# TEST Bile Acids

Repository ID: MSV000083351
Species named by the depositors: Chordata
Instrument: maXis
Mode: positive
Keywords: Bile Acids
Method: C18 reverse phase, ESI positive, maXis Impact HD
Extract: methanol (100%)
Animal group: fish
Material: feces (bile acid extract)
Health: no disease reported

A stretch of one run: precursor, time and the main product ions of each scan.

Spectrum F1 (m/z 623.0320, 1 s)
287.9471=5
289.9450=5
331.9545=9
351.9593=7
373.9626=4
393.9712=17
413.9765=12
415.9717=11
455.9868=17
457.9838=5
475.9937=19
477.9893=32
478.9881=6
540.0056=88
541.0076=9
558.0172=27
623.0307=100

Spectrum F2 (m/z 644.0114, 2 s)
225.9991=5
394.9536=5
519.9945=5
582.0155=6
602.0190=39
603.0201=7
644.0092=100

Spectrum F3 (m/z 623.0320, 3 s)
289.9435=6
331.9540=11
351.9589=7
353.9545=4
393.9706=19
413.9766=14
415.9730=12
455.9876=16
457.9843=5
475.9925=20
477.9893=34
478.9856=4
540.0060=97
541.0081=10
558.0161=31
559.0194=4
623.0321=100

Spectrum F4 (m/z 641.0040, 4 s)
199.9698=8
518.0048=11
582.0115=14
602.0247=100
603.0282=32
641.0048=10

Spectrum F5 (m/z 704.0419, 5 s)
477.9805=5
581.9990=7
602.0202=30
644.0129=100
645.0110=20
646.0112=8

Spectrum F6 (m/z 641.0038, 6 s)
455.9983=18
540.0032=16
540.0362=16
582.0225=18
602.0273=100
603.0394=20

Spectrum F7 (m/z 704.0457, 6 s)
195.0474=5
602.0240=18
644.0141=100
645.0120=17
685.9719=10

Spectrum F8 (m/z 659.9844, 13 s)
150.0160=11
158.9631=9
191.0748=100
192.0777=18
207.0473=27
208.0494=8
219.0833=86
226.9519=40
235.0538=22
236.0683=10
242.9233=19
255.9829=16
318.0979=10
327.0540=17
355.0579=12
359.1642=15
386.0893=10
387.1674=23

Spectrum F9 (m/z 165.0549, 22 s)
95.0480=13
103.0552=76
104.0573=8
119.0505=10
120.0560=6
120.0815=100
121.0834=10
123.0411=13

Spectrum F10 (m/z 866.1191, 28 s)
245.0994=100
246.1013=12
247.1035=4
644.0094=46
645.0085=4

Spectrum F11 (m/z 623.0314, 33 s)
287.9483=4
289.9437=6
331.9541=10
351.9597=8
353.9570=4
393.9709=22
413.9773=13
415.9716=13
455.9864=18
457.9850=7
475.9945=21
477.9891=34
478.9887=5
540.0059=100
541.0081=11
558.0166=35
623.0321=98

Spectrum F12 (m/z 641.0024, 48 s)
345.1644=17
540.0138=16
602.0198=100
603.0295=36
623.3243=18

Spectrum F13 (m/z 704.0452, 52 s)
352.2057=5
582.0101=10
602.0251=11
622.0411=6
644.0114=100
645.0259=5

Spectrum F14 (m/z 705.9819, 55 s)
137.0374=5
278.0680=6
582.0183=7
602.0201=18
603.0211=6
644.0090=100
645.0038=11
646.0340=8
698.0023=5
705.9828=31

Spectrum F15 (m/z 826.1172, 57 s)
188.0712=42
205.0944=8
622.0301=100
623.0330=13

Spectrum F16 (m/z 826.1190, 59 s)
188.0695=39
189.0734=7
205.0954=13
622.0304=100
623.0253=11

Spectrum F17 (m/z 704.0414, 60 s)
193.1006=5
260.1127=5
325.3429=7
352.0372=5
355.0733=5
501.2403=5
582.0109=5
602.0284=16
644.0089=100
645.0142=13
685.9795=8

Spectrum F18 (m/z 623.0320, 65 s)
289.9438=7
331.9539=10
351.9603=8
353.9536=4
393.9703=21
395.9669=4
413.9776=10
415.9728=12
455.9882=17
457.9847=5
475.9938=20
477.9886=35
478.9884=4
540.0062=93
541.0078=10
558.0164=33
559.0175=4
623.0320=100

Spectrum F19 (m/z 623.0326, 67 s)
269.9368=4
289.9430=5
290.9274=4
331.9537=9
351.9613=6
393.9707=18
413.9782=12
415.9728=10
455.9874=18
457.9834=6
475.9930=19
477.9885=33
478.9883=4
540.0058=97
541.0090=9
558.0174=31
623.0323=100

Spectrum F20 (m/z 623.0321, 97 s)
269.9380=4
289.9445=6
331.9537=9
351.9588=8
353.9560=4
393.9698=18
413.9764=14
415.9740=12
455.9887=16
457.9857=5
475.9926=19
477.9899=36
478.9858=5
540.0057=93
541.0082=10
558.0170=34
623.0314=100

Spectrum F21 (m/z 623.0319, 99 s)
289.9443=5
331.9547=9
351.9604=6
393.9698=18
413.9747=11
415.9729=12
455.9877=17
457.9854=6
475.9936=19
477.9889=34
540.0058=92
541.0088=10
558.0156=33
623.0314=100

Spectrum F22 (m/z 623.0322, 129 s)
287.9478=4
289.9428=6
331.9542=10
351.9610=7
373.9634=5
393.9708=19
413.9763=13
415.9727=12
455.9881=16
457.9854=5
475.9941=20
477.9902=39
478.9865=4
540.0057=100
541.0095=10
558.0154=30
559.0215=4
623.0322=98

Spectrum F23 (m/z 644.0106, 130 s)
518.0178=7
562.0021=6
602.0278=29
603.0284=12
637.9781=6
644.0087=100

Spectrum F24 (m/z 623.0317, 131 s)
287.9490=4
289.9441=6
331.9528=11
351.9604=7
353.9560=4
393.9699=19
413.9775=11
415.9727=12
455.9883=16
457.9837=6
475.9932=18
477.9895=34
478.9887=4
540.0073=100
541.0082=12
558.0165=31
623.0329=95

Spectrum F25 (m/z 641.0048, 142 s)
225.9923=10
245.1386=13
270.9761=12
602.0210=100
603.0353=17
624.2841=12

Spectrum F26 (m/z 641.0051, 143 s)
274.9247=16
300.0886=16
602.0233=100
603.0309=27

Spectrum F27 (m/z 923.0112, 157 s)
301.0726=100
302.0767=16
303.0716=5
923.0113=19

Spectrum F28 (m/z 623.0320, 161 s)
287.9486=5
289.9432=8
331.9528=11
351.9592=9
353.9554=6
393.9713=23
413.9769=14
415.9725=15
455.9885=19
457.9842=7
475.9952=21
477.9890=38
478.9850=4
540.0065=100
541.0103=12
558.0172=33
559.0220=4
623.0326=99

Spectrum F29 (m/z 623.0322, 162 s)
289.9430=8
331.9532=11
351.9611=9
353.9536=5
373.9646=4
393.9710=22
395.9671=5
413.9770=14
415.9721=16
455.9874=19
457.9851=6
475.9937=21
477.9890=38
478.9857=5
540.0064=100
541.0081=12
558.0171=32
623.0323=97

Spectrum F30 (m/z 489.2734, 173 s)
130.0505=8
147.0781=23
155.0768=11
180.1019=100
181.1060=14
183.1121=21
184.1151=7
185.0899=18
204.1061=8
211.1071=15
213.0864=18
228.1346=12
229.1182=10
229.1548=70
230.1588=15
244.1271=30
261.1277=8
342.1279=20

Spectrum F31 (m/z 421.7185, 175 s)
129.1043=12
155.0840=15
156.1035=10
167.0835=9
201.1229=100
213.1257=11
215.1407=63
216.1428=17
224.1064=23
242.1054=17
267.1439=12
293.1274=9
295.1404=13
311.1424=13
316.1458=17
357.2059=9
383.1765=9
400.1794=15

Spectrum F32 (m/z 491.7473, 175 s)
127.0875=20
147.0762=32
155.0821=27
183.1131=41
185.0968=11
200.1378=13
211.1080=39
213.0869=66
227.1030=13
228.1357=39
229.1524=18
244.1294=100
270.1103=14
293.0766=9
301.1508=40
314.1310=12
342.1304=70
455.2166=18

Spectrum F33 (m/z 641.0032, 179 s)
171.1125=16
215.1401=11
244.1369=12
272.1301=10
286.1728=13
401.0380=10
482.1145=11
582.0444=11
602.0301=100
619.0530=11
641.0020=11

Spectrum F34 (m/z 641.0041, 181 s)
215.1382=13
279.1396=10
309.1050=9
311.1982=11
341.1919=10
383.2177=19
394.1513=10
410.1565=10
439.2513=10
521.1885=10
582.0360=10
602.0270=100
617.9708=10

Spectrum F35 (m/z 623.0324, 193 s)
269.9373=5
289.9429=8
290.9265=5
331.9543=12
351.9594=9
353.9538=5
393.9702=23
413.9781=15
415.9738=15
455.9868=22
457.9821=6
475.9924=24
477.9884=39
478.9886=4
540.0062=100
541.0081=13
558.0160=34
623.0315=100

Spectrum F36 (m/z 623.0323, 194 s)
269.9370=4
289.9429=6
329.9587=4
331.9550=11
351.9605=9
393.9712=22
413.9777=17
415.9716=13
455.9867=20
457.9850=6
475.9940=24
477.9893=40
478.9896=5
540.0055=98
541.0084=12
558.0170=32
559.0209=4
623.0308=100

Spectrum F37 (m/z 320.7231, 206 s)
121.0259=5
129.1010=5
130.0863=7
143.1174=26
147.1119=34
148.1152=6
159.0933=7
184.1567=6
185.1680=10
195.0077=5
209.1293=7
225.1621=5
226.1540=10
227.1737=7
228.1227=5
244.1663=100
245.1675=12
272.1745=5

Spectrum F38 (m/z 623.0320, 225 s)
287.9471=5
289.9427=8
331.9537=12
333.9494=4
351.9594=9
393.9706=23
395.9667=4
413.9768=13
415.9728=13
455.9872=20
457.9820=8
475.9931=24
477.9900=36
540.0062=100
541.0100=10
558.0170=31
559.0210=5
623.0312=97

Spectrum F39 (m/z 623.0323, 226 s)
289.9444=6
331.9546=11
351.9597=9
353.9537=4
393.9706=20
395.9663=5
413.9772=13
415.9737=13
455.9863=21
457.9847=5
475.9933=24
477.9890=36
478.9868=5
540.0054=100
541.0070=12
558.0162=31
623.0314=100

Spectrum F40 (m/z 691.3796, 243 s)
185.1602=13
202.0880=24
213.1597=17
219.1135=46
220.1164=7
233.1304=10
261.1211=12
302.1463=4
316.1661=100
317.1717=24
479.2260=9
540.0164=5
571.2681=4
578.2580=5
602.0270=10
605.2686=4
622.0350=7
669.2230=10

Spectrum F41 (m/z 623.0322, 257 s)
287.9456=4
289.9435=9
331.9527=12
351.9604=8
393.9704=22
413.9770=14
415.9724=14
455.9878=18
457.9819=6
475.9938=24
477.9897=42
478.9891=5
540.0055=100
541.0077=11
558.0161=31
559.0182=4
623.0321=93

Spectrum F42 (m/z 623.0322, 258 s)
289.9427=5
331.9537=10
351.9595=9
353.9554=4
393.9705=23
413.9762=14
415.9731=15
455.9865=20
457.9835=5
475.9923=23
477.9883=39
478.9840=4
540.0057=99
541.0102=12
558.0171=34
559.0202=4
623.0312=100

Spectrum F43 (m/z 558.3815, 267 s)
460.4144=100
461.4172=30
462.4210=5
478.4243=8
558.3813=11

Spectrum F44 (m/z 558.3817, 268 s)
377.2830=6
395.2913=7
460.4149=100
461.4191=36
462.4220=6
478.4244=9
502.2964=5
558.3820=12

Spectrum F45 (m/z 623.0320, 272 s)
289.9431=5
331.9537=9
351.9590=7
353.9550=4
393.9699=16
413.9765=12
415.9720=11
455.9869=16
457.9821=5
475.9931=18
477.9898=34
540.0055=89
541.0090=10
558.0161=29
559.0182=4
623.0312=100

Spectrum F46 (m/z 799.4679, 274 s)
399.3250=14
400.3285=4
417.3353=100
418.3389=30
419.3430=5
497.2925=16
498.2955=5

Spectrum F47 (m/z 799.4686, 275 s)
399.3249=15
400.3283=4
417.3356=100
418.3389=30
419.3419=5
497.2923=19
498.2952=6

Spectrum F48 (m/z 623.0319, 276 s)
289.9431=6
331.9540=10
351.9604=7
353.9554=4
393.9707=19
413.9765=12
415.9725=12
455.9868=18
457.9822=6
475.9932=20
477.9891=34
540.0053=96
541.0093=11
558.0166=30
623.0312=100

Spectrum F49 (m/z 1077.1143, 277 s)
399.3246=9
417.3357=100
418.3396=28
435.3473=13
470.3830=11
475.3378=27
476.3417=9
497.2924=52
498.2956=15
550.3393=11
555.2953=15
905.7039=8
967.6526=12
985.6640=31
986.6679=18
1007.6462=24
1008.6481=14
1065.6204=11

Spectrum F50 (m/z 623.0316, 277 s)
287.9487=4
289.9436=5
331.9537=10
351.9599=8
373.9645=4
393.9706=21
395.9670=4
413.9768=14
415.9716=13
455.9867=18
457.9821=6
475.9937=20
477.9890=37
478.9872=4
540.0052=92
541.0077=10
558.0161=30
623.0316=100

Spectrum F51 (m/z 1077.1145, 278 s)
399.3270=11
417.3356=100
418.3380=28
435.3440=11
470.3854=12
475.3386=36
497.2930=52
498.2973=16
550.3391=15
555.2945=20
905.7085=8
967.6505=8
985.6640=33
986.6622=16
987.6677=9
1007.6431=26
1008.6505=17
1065.6234=12

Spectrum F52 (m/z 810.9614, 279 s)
399.3253=14
417.3354=100
418.3393=35
419.3401=6
435.3448=6
453.3572=5
457.3282=7
470.3795=8
471.3877=5
475.3383=80
476.3431=27
477.3425=6
497.2929=21
498.2963=7
555.2996=10
556.3039=5

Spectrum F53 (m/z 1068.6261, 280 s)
399.3258=16
400.3285=5
417.3357=100
418.3392=33
419.3427=6
435.3466=6
497.2923=20
498.2955=7

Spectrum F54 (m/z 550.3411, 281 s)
109.1026=5
133.0999=5
145.1000=5
159.1175=8
213.1620=4
253.1926=9
255.2124=4
291.2329=5
381.3133=14
399.3248=73
400.3290=19
417.3371=100
418.3388=28
475.3371=10
535.2368=6

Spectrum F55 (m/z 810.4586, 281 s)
399.3267=16
400.3283=5
417.3350=100
418.3388=22
435.3416=8
453.3548=6
457.3283=6
470.3813=7
475.3395=74
476.3429=23
497.2909=19
498.2935=5
555.2920=10

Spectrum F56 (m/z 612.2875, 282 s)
558.2350=6
571.2603=24
572.2685=5
589.2723=100
590.2709=32
591.2792=8

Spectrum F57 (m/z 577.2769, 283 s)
142.9373=16
148.0029=63
159.1159=7
241.1994=12
250.1120=10
379.2997=22
380.3029=7
401.2776=8
475.3380=8
504.3145=75
505.3152=19
506.3176=12
522.3186=9
526.2950=91
527.3001=13
544.3073=31
562.3159=19
577.2767=100

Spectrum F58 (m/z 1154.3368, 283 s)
504.3096=8
505.3192=5
522.3318=8
526.3043=4
540.3327=7
558.3477=5
562.3165=12
563.3209=4
580.3271=45
581.3286=18
582.3281=5
596.2930=21
597.2900=9
602.3138=23
603.3113=8
622.0287=100
623.0297=13

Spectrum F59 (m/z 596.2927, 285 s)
253.1785=2
349.1569=2
400.3341=3
445.2820=3
499.1934=4
500.2077=4
515.1963=3
517.2053=9
535.2252=4
553.2271=5
555.2625=4
571.2378=10
572.2383=2
572.2707=2
573.2700=5
578.2800=14
579.2883=5
596.2908=100

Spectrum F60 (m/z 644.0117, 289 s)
395.3310=16
396.3357=17
449.2456=20
467.2599=45
468.2662=15
485.2721=100
486.2809=28
503.2799=55
504.2851=16
521.2917=15
547.2169=18
565.2310=35
583.2392=41
601.2512=86
602.2518=27
619.2595=95
620.2584=45
621.2524=19
